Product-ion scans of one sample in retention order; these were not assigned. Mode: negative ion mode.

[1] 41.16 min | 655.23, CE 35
209.09;0.040
543.03;0.079
561.14;0.102
575.92;0.038
593.97;0.060
595.91;0.080
619.07;0.320
620.14;0.148
637.07;1.000
638.16;0.312

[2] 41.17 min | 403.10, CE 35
271.01;1.000
272.00;0.127
295.01;0.082

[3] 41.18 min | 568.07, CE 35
207.06;0.230
304.15;0.218
347.79;1.000
348.81;0.051
483.80;0.036
498.27;0.060
500.37;0.056
506.32;0.041
521.87;0.058
523.06;0.040

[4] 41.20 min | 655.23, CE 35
208.96;0.038
542.99;0.069
561.03;0.109
587.06;0.032
595.92;0.050
608.00;0.053
619.09;0.296
620.11;0.161
637.03;1.000
638.21;0.336

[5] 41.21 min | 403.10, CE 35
271.01;1.000
271.98;0.152
294.99;0.106

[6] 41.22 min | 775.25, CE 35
341.06;0.108
613.04;1.000
614.05;0.133
727.94;0.043
728.91;0.093
731.37;0.055

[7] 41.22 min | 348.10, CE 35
206.98;1.000
208.00;0.132
290.84;0.284
292.77;0.063
304.02;0.975
305.04;0.187

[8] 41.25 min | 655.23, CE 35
543.16;0.077
561.05;0.106
562.09;0.038
585.83;0.035
619.09;0.366
620.10;0.148
637.00;1.000
638.05;0.373

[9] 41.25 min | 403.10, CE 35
271.07;1.000
272.11;0.098
295.00;0.120

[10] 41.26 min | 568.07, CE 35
207.07;0.256
304.02;0.182
347.77;1.000
348.88;0.079
500.80;0.053
508.84;0.054
520.86;0.060
522.37;0.047
544.91;0.048
545.82;0.066

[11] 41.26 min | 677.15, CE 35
271.14;0.075
283.15;0.049
392.08;0.043
403.97;0.088
496.95;0.067
514.97;1.000
516.14;0.222
555.02;0.116
556.11;0.042
658.91;0.063

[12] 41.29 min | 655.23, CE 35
208.94;0.057
543.02;0.044
561.15;0.090
619.06;0.208
620.06;0.080
637.01;1.000
638.02;0.316

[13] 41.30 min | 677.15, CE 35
271.11;0.047
283.06;0.047
391.95;0.045
404.01;0.089
496.91;0.039
514.97;1.000
516.09;0.278
554.97;0.104
659.04;0.088
660.03;0.035

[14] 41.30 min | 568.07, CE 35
206.98;0.257
219.06;0.036
304.03;0.184
347.87;1.000
498.55;0.041
500.83;0.042
510.87;0.043
520.99;0.046
521.75;0.098
549.13;0.033

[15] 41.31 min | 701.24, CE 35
433.09;0.565
434.09;0.272
537.03;1.000
538.33;0.261
539.20;0.163
632.15;0.124
642.34;0.232
643.34;0.132
654.32;0.153
683.74;0.284

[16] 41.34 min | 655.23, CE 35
208.97;0.056
543.06;0.095
561.08;0.085
619.04;0.238
620.10;0.087
637.06;1.000
638.15;0.280

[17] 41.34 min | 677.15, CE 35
283.08;0.033
391.91;0.037
404.10;0.043
496.91;0.054
515.06;1.000
516.08;0.248
555.05;0.075
659.05;0.093

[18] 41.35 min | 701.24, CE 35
271.19;0.154
433.05;0.305
518.94;0.131
537.08;1.000
538.12;0.356
538.96;0.129
641.14;0.124
642.72;0.288
655.11;0.254
677.60;0.216

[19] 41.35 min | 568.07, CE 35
206.99;0.245
218.97;0.037
304.00;0.153
347.81;1.000
348.80;0.038
432.79;0.035
498.70;0.072
500.69;0.052
544.73;0.045

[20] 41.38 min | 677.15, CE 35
496.91;0.048
514.94;1.000
516.05;0.244
555.01;0.045
659.09;0.047

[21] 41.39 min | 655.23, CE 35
209.10;0.047
543.00;0.070
543.97;0.031
561.07;0.106
595.92;0.042
619.04;0.297
620.09;0.131
636.96;1.000
638.12;0.365

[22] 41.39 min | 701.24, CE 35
433.20;0.141
519.04;0.135
537.03;1.000
538.06;0.364
539.13;0.150
642.02;0.117
644.67;0.108
655.64;0.139
676.79;0.173
683.40;0.109

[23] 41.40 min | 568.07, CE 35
207.04;0.155
219.02;0.043
304.04;0.193
347.28;0.042
347.91;1.000
520.74;0.032
544.51;0.038
545.20;0.054

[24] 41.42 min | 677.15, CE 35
496.88;0.047
515.00;1.000
516.04;0.259
555.07;0.046
659.15;0.032

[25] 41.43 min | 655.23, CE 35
209.00;0.040
543.10;0.056
544.05;0.036
560.99;0.078
562.12;0.044
609.14;0.037
619.04;0.335
620.13;0.160
637.03;1.000
638.03;0.394

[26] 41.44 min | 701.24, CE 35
536.95;1.000
538.01;0.307
539.02;0.068
615.75;0.052
642.66;0.096
644.80;0.062
652.53;0.062
653.65;0.049
654.90;0.144
656.15;0.043

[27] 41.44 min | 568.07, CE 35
207.07;0.220
218.83;0.048
304.06;0.169
324.82;0.038
347.87;1.000
349.04;0.039
521.92;0.061
522.95;0.061
523.71;0.047
544.75;0.051

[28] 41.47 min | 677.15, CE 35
496.89;0.049
515.00;1.000
516.09;0.295

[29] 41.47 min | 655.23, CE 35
491.19;0.047
561.12;0.054
563.83;0.076
586.74;0.060
595.92;0.110
607.68;0.047
619.08;0.313
620.21;0.094
637.05;1.000
638.09;0.323

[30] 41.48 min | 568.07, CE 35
207.07;0.205
219.05;0.058
304.13;0.238
325.00;0.040
347.80;1.000
501.07;0.060
510.96;0.050
521.17;0.045
521.93;0.078
545.17;0.046
